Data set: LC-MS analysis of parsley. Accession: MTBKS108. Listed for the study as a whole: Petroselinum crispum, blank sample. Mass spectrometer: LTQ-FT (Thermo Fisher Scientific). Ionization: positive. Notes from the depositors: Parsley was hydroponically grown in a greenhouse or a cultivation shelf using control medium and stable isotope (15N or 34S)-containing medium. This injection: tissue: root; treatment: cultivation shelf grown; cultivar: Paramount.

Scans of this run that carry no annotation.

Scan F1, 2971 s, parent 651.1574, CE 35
565.1924 = 57
519.1551 = 639
433.1076 = 51
271.0840 = 999

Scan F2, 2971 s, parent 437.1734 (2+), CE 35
566.3978 = 135
565.3185 = 101
564.2933 = 211
428.2961 = 192
427.4958 = 440
419.3650 = 63
399.8297 = 74
398.8941 = 407
393.2682 = 66
372.7656 = 262
371.8894 = 999
363.6894 = 299
362.8601 = 376
358.1994 = 72
320.3491 = 57
308.2131 = 279
298.6534 = 70
179.0117 = 71

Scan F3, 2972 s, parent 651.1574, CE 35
565.1297 = 66
520.2431 = 65
519.1699 = 691
433.1416 = 55
272.1724 = 61
271.1063 = 999

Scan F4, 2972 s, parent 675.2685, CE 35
657.2980 = 999
655.2535 = 163
643.3111 = 202
631.4178 = 181
615.1455 = 122
613.2045 = 179
603.6677 = 164
598.0551 = 121
588.7490 = 201
564.3632 = 137
554.3888 = 222
545.1351 = 155
512.9283 = 220
498.5114 = 122
465.0461 = 170
461.1478 = 155
359.2386 = 138
355.1123 = 236

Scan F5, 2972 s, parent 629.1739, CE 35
621.3894 = 60
620.6940 = 130
612.4365 = 278
611.4813 = 425
586.7702 = 80
586.0906 = 97
584.5157 = 89
564.4293 = 64
556.1450 = 102
468.4304 = 60
467.3047 = 410
458.0745 = 43
373.3111 = 52
364.2570 = 330
363.2567 = 999
292.2924 = 83
273.9259 = 77
234.0307 = 134

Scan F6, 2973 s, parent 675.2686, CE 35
657.2440 = 999
656.2198 = 385
645.0103 = 197
644.1976 = 347
631.3454 = 292
629.0792 = 306
615.2911 = 293
609.6885 = 287
583.9073 = 117
581.9671 = 190
499.2469 = 155
478.3252 = 118
437.6516 = 133
407.1544 = 124
363.4321 = 130
360.7613 = 459
345.2242 = 131
271.1957 = 547

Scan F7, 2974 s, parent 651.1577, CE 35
565.1080 = 68
520.2705 = 48
519.1680 = 729
475.1940 = 43
433.1937 = 53
272.2029 = 49
271.1151 = 999

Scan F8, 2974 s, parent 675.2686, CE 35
666.7892 = 257
658.3765 = 999
657.6837 = 402
654.3036 = 146
640.1402 = 158
628.9652 = 357
611.4276 = 297
585.3273 = 160
553.3815 = 134
547.2542 = 196
514.5760 = 159
440.3619 = 159
346.3044 = 148
340.3080 = 170
325.7654 = 134
302.8534 = 207
242.0028 = 171
227.0293 = 246

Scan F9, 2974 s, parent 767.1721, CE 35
749.2682 = 57
723.2343 = 54
681.2589 = 218
549.1425 = 609
519.2044 = 51
505.1443 = 41
463.1688 = 56
301.1165 = 999
258.1516 = 76

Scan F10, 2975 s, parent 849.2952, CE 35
831.3456 = 999
830.4125 = 354
817.4359 = 113
811.9244 = 181
794.9579 = 120
789.7019 = 105
773.4781 = 128
755.3418 = 90
719.3710 = 224
698.2360 = 97
674.4488 = 89
673.5670 = 90
662.5875 = 90
630.3693 = 143
524.5865 = 105
511.6945 = 128
489.2297 = 82
341.1574 = 113

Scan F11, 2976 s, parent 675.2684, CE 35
657.3145 = 999
656.4029 = 812
638.9545 = 160
615.1971 = 144
609.4005 = 129
593.7776 = 84
588.4582 = 95
553.2593 = 135
543.5070 = 80
528.6788 = 115
518.1405 = 110
513.4681 = 89
506.7503 = 227
405.1654 = 111
365.1245 = 128
362.9992 = 184
313.0997 = 265
271.3128 = 150

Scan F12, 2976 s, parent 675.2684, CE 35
666.9583 = 539
661.8455 = 620
658.3754 = 999
631.5675 = 350
611.9882 = 602
603.3781 = 368
598.0862 = 716
595.4877 = 506
572.4445 = 737
556.4343 = 327
541.3641 = 436
537.3408 = 394
529.7778 = 563
514.2426 = 696
499.0850 = 327
471.5083 = 569
462.6705 = 439
235.0994 = 305

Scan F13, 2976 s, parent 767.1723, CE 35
749.2377 = 48
723.1906 = 45
681.1945 = 252
549.1545 = 695
519.2494 = 44
505.1679 = 47
463.1871 = 66
301.1208 = 999
258.0500 = 54

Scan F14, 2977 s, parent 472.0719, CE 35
462.7065 = 192
456.9640 = 130
454.2177 = 541
453.4873 = 544
448.3293 = 69
433.8025 = 264
425.7817 = 76
407.0375 = 999
399.3877 = 184
398.3748 = 211
378.6850 = 109
371.2834 = 86
369.7018 = 77
360.7465 = 119
350.4352 = 77
342.1931 = 139
335.2065 = 665
315.3591 = 97

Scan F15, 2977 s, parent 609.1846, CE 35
477.1599 = 342
315.1251 = 999

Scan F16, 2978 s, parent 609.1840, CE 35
477.1026 = 334
315.1508 = 999

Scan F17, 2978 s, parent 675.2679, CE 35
666.7619 = 181
659.3737 = 237
658.3563 = 999
657.4432 = 878
632.4747 = 272
622.9322 = 146
613.3473 = 249
602.8402 = 307
596.2656 = 158
547.0861 = 296
519.3649 = 146
503.2390 = 146
495.4769 = 149
487.0612 = 146
442.3269 = 170
367.2431 = 227
364.1871 = 181
271.2355 = 330

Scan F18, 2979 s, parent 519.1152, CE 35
475.1675 = 45
433.1174 = 250
271.0835 = 999

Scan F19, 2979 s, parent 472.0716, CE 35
464.5036 = 170
463.4440 = 717
454.1590 = 999
453.2855 = 886
450.7397 = 142
436.4188 = 164
433.8902 = 505
427.6668 = 260
425.2626 = 136
407.4300 = 627
406.6617 = 894
398.3268 = 227
379.1918 = 161
369.9774 = 402
368.8158 = 131
343.2303 = 215
335.2691 = 641
314.9236 = 125

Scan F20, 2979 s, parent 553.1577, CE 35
544.4412 = 120
543.4522 = 145
535.1714 = 337
534.3469 = 146
517.1600 = 849
515.8900 = 123
515.0490 = 184
491.2142 = 141
488.8637 = 409
487.9150 = 965
483.1594 = 52
478.7700 = 325
473.1470 = 100
451.3604 = 50
450.4033 = 159
437.1541 = 58
305.1858 = 999
290.2609 = 48

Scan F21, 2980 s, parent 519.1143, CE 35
475.2261 = 43
433.0858 = 252
271.0674 = 999

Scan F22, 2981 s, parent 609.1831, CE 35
477.0959 = 324
315.1304 = 999

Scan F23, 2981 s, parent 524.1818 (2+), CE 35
740.2436 = 290
722.3404 = 74
593.3125 = 58
515.3037 = 312
486.8085 = 236
459.7515 = 999
450.8029 = 877
441.9745 = 82
408.3258 = 80
386.2911 = 67
308.1011 = 255
179.0391 = 55

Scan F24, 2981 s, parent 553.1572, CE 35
543.4797 = 149
535.2019 = 205
534.3212 = 112
517.1400 = 763
515.8503 = 102
514.9949 = 164
491.0378 = 106
488.7186 = 535
487.8812 = 999
479.7209 = 356
478.9008 = 343
473.1337 = 84
470.9099 = 41
451.2734 = 71
450.3392 = 168
441.2929 = 46
423.3704 = 75
305.1846 = 762

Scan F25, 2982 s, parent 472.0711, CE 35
463.8929 = 240
454.8244 = 171
454.1490 = 982
453.2464 = 755
439.1468 = 127
435.2603 = 377
427.2799 = 611
407.2637 = 999
403.2593 = 106
399.2425 = 120
393.2644 = 197
380.1744 = 155
368.2940 = 174
353.0625 = 105
340.1203 = 112
337.1900 = 127
335.3222 = 572
293.0511 = 112

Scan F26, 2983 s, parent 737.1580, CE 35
651.1595 = 75
605.1461 = 818
519.1546 = 279
271.1130 = 999

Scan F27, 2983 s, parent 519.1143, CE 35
475.1836 = 45
433.1094 = 253
271.0904 = 999

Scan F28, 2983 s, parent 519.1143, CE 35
475.1391 = 47
434.1239 = 69
433.1362 = 237
272.1468 = 196
271.1322 = 999

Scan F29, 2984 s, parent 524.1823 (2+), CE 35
740.2308 = 463
722.3910 = 138
593.2586 = 59
515.2450 = 388
486.7540 = 234
460.4154 = 48
459.7379 = 981
451.3501 = 78
450.7038 = 999
441.8350 = 99
408.1982 = 100
395.0680 = 41
386.3973 = 69
308.1460 = 386
179.0513 = 69

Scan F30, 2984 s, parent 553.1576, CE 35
543.5458 = 177
535.2233 = 268
534.3832 = 125
517.1039 = 548
515.8195 = 161
514.7527 = 89
491.1594 = 68
488.7531 = 411
487.9067 = 999
479.7797 = 266
479.0063 = 342
473.0843 = 49
451.0277 = 83
450.2586 = 79
423.9650 = 44
423.2102 = 51
305.1052 = 526

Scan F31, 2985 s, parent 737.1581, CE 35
651.2007 = 77
605.1599 = 969
561.2657 = 40
519.2691 = 260
271.1330 = 999

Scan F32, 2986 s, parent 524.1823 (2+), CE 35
742.2497 = 52
740.2356 = 417
722.2944 = 139
593.2269 = 53
515.2649 = 304
486.7187 = 225
459.6960 = 948
450.7744 = 999
441.8698 = 60
408.2640 = 81
395.2368 = 42
386.2231 = 65
308.2096 = 379
179.0395 = 59

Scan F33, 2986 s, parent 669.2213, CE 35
651.4040 = 611
650.4473 = 640
633.2853 = 123
624.5505 = 99
607.5601 = 165
606.5815 = 146
604.9530 = 207
547.7692 = 107
540.5295 = 92
539.9166 = 90
525.2379 = 96
510.4362 = 142
500.6582 = 110
493.2776 = 111
357.1024 = 999
339.1966 = 371
325.1797 = 135
321.2140 = 98

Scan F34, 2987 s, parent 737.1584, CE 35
651.2045 = 67
605.1498 = 999
561.2967 = 50
519.1736 = 229
271.1247 = 885

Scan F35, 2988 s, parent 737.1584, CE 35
651.1213 = 64
606.2007 = 50
605.1496 = 999
561.2097 = 43
519.1926 = 210
271.1268 = 799

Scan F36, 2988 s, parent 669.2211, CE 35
651.3062 = 302
650.3642 = 200
633.3400 = 113
632.0818 = 50
625.3927 = 126
622.9832 = 53
607.3710 = 105
594.8880 = 82
586.1336 = 56
501.0509 = 51
433.4664 = 50
417.3754 = 45
357.1755 = 999
344.2227 = 57
339.1795 = 264
325.2127 = 85
313.1096 = 65
307.1850 = 83

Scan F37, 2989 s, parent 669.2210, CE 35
659.6323 = 178
656.7139 = 56
651.2695 = 273
650.2771 = 238
633.0695 = 126
623.2063 = 57
606.4808 = 55
604.8014 = 113
566.6870 = 65
540.1978 = 56
501.1111 = 71
483.3459 = 74
445.5040 = 72
357.0881 = 999
339.2225 = 301
324.9593 = 54
321.1280 = 48
307.2144 = 55

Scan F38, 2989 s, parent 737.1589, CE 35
651.1360 = 60
606.1979 = 115
605.1398 = 999
561.1844 = 49
519.1310 = 165
271.1060 = 698

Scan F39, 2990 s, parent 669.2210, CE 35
659.0454 = 200
653.5781 = 252
652.1361 = 897
651.1989 = 157
640.3727 = 329
638.4974 = 999
625.4953 = 259
617.6351 = 248
604.4249 = 204
584.1545 = 178
528.4689 = 227
527.4028 = 164
523.2936 = 175
522.3469 = 392
357.0720 = 216
344.9761 = 157
340.1568 = 163
258.2407 = 153

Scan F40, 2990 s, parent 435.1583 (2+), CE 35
740.4897 = 368
648.3868 = 158
562.3488 = 91
426.8305 = 217
426.2226 = 42
411.6811 = 58
397.7199 = 636
370.7421 = 999
360.4631 = 45
353.0880 = 80
346.2630 = 47
337.3504 = 50
332.3608 = 48
273.1292 = 279
272.2225 = 237
271.2051 = 120
179.0294 = 44
129.9542 = 56

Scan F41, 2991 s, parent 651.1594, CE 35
565.2055 = 51
519.1365 = 640
433.1828 = 54
271.1005 = 999

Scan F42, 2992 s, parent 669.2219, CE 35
652.2982 = 657
651.5977 = 943
638.5419 = 999
634.6182 = 120
622.3077 = 116
610.3226 = 202
608.3493 = 122
596.8141 = 182
591.2491 = 128
541.3870 = 160
540.1956 = 298
493.5718 = 158
369.0513 = 115
358.4093 = 196
356.6751 = 264
339.1951 = 121
303.1312 = 121
295.2667 = 128

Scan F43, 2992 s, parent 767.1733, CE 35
749.1647 = 51
723.2477 = 46
681.2062 = 225
549.1405 = 615
519.0939 = 56
463.0692 = 43
301.0981 = 999
258.0225 = 47

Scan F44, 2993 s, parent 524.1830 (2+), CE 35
741.2988 = 58
740.2416 = 206
722.3390 = 54
515.3611 = 272
486.9054 = 213
459.8711 = 839
450.9102 = 999
441.9919 = 51
413.3762 = 59
408.3632 = 80
386.4270 = 86
308.1528 = 200

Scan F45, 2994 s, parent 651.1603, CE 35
565.1736 = 57
519.1517 = 642
433.2006 = 52
271.0949 = 999

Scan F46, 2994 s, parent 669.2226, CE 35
658.1681 = 137
654.0606 = 129
652.3191 = 569
651.4554 = 342
640.1041 = 129
638.3405 = 999
625.2928 = 565
624.1401 = 224
619.5209 = 153
607.4032 = 216
579.6929 = 128
541.3649 = 154
540.4268 = 555
492.5284 = 129
469.2070 = 176
397.1439 = 137
358.2161 = 641
276.9320 = 162

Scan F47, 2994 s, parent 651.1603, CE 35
565.1168 = 62
520.1965 = 166
519.1629 = 655
433.1137 = 42
272.1212 = 152
271.1037 = 999

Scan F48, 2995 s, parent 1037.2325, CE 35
1019.4900 = 561
1018.7327 = 625
1017.9268 = 348
992.4189 = 416
898.7163 = 914
890.1473 = 347
875.4321 = 371
858.4139 = 493
853.2332 = 347
759.7319 = 423
709.7924 = 299
655.8763 = 999
591.1272 = 370
500.3991 = 204

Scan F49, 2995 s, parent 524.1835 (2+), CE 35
741.2524 = 43
740.2409 = 170
722.2712 = 41
515.3161 = 255
486.8923 = 205
459.8733 = 876
450.8649 = 999
441.9172 = 48
413.4591 = 43
408.1740 = 67
386.3461 = 90
308.1978 = 182

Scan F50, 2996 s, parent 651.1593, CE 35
565.2499 = 56
519.1299 = 661
433.2307 = 58
271.0928 = 999

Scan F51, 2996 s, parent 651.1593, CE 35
565.0858 = 67
520.1204 = 147
519.1995 = 670
475.1840 = 47
433.1451 = 45
272.1111 = 146
271.1176 = 999

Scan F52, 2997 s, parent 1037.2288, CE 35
1020.7155 = 875
1019.5588 = 999
1018.4761 = 358
993.2339 = 249
949.6469 = 250
915.1437 = 445
898.3085 = 420
861.9044 = 444
855.1545 = 554
802.4441 = 301
743.1397 = 360

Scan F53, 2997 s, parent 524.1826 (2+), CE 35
741.2571 = 44
740.2510 = 163
515.3365 = 241
486.8348 = 229
459.8650 = 823
450.8643 = 999
413.4307 = 46
408.1821 = 54
386.3834 = 88
308.1067 = 160

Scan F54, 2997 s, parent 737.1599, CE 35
652.0489 = 69
607.2361 = 617
606.1815 = 999
605.1651 = 229
562.1946 = 48
521.1811 = 49
520.1431 = 104
273.0622 = 114
272.0945 = 384
271.0008 = 506

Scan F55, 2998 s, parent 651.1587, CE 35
565.1188 = 72
520.2028 = 127
519.1456 = 651
433.1646 = 48
272.1069 = 110
271.1086 = 999

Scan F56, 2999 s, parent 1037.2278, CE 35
1018.4763 = 796
992.7820 = 413
987.3186 = 213
972.3987 = 263
954.8209 = 540
890.4694 = 999
838.4583 = 633

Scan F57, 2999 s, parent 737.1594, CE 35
652.0888 = 53
607.1810 = 244
606.1682 = 999
605.1773 = 236
520.1547 = 103
519.1661 = 41
273.1792 = 43
272.1160 = 356
271.0954 = 454

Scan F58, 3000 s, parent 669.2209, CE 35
653.4168 = 999
652.5933 = 270
638.5023 = 204
630.1500 = 111
624.9797 = 141
608.2717 = 208
605.2474 = 376
603.7098 = 164
573.0692 = 225
571.0018 = 227
561.4092 = 129
523.3132 = 147
496.5677 = 245
473.0307 = 173
443.0153 = 112
297.0124 = 258
265.1078 = 120
257.2327 = 174

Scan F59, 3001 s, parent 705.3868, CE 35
688.4787 = 999
687.5547 = 95
671.4897 = 55
545.4820 = 55
535.4393 = 132
519.2986 = 73
500.3928 = 54
391.3497 = 343
374.2875 = 150
373.2882 = 207
271.1348 = 54
244.2775 = 45

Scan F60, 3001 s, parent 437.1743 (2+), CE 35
742.4825 = 137
725.3610 = 178
724.3029 = 330
565.3298 = 284
564.2850 = 450
546.4100 = 111
428.3276 = 188
427.5514 = 890
404.5750 = 138
398.9093 = 999
391.0804 = 127
372.3394 = 739
371.6537 = 814
363.7880 = 129
362.8730 = 699
308.1418 = 506
179.0336 = 141
129.9648 = 169
